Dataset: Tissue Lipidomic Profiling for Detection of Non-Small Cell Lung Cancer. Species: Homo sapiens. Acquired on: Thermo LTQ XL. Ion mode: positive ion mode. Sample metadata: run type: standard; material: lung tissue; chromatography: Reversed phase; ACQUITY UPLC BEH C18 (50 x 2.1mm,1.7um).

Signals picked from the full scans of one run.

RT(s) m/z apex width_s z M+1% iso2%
430 663.454 2.3e7 12 1 48 11
430 685.435 8.5e6 12 1 47 11
430 680.480 8.0e6 11 1 47 11
430 721.506 3.6e6 11 1 33 17
430 784.527 3.0e6 12 1 50 16
430 694.496 1.8e6 9 1 41 14
430 722.528 1.3e6 11 1 49 16
430 1068.775 1.3e6 11 1 64 25
430 1027.551 1.2e6 13 1 57 21
430 736.543 6.8e5 11 1 67 -
430 764.576 4.6e5 9 1 51 -
434 584.561 1.9e6 11 1 39 11
437 182.985 9.3e5 7 - - -
446 721.645 7.7e5 156 - - -
452 640.624 9.5e5 9 1 42 14
454 621.556 6.5e5 14 1 41 -
454 999.289 5.3e5 9 1 82 46
454 998.288 4.7e5 9 - - -
460 144.102 1.6e6 107 - - -
467 182.985 7.4e5 8 - - -
468 738.624 2.6e6 142 - - -
477 118.087 2.0e6 439 - - -
477 786.622 1.1e6 134 - - -
477 258.131 8.6e5 629 - - -
477 760.606 7.7e5 141 - - -
480 550.628 1.2e6 12 1 45 -
488 739.627 1.3e6 140 - - -
489 761.610 4.1e5 140 - - -
490 787.625 5.5e5 139 - - -
490 563.551 4.0e5 11 1 38 -
492 122.081 5.8e6 73 - - -
493 765.643 2.1e6 140 - - -
498 766.646 6.0e5 136 - - -
501 522.597 1.0e7 12 1 40 9
506 589.567 4.0e6 9 1 42 10
506 611.548 2.4e6 11 1 41 11
508 103.112 3.4e6 299 - - -
509 122.081 6.1e6 7 - - -
510 684.203 6.1e7 11 1 63 47
512 712.608 4.0e5 135 - - -
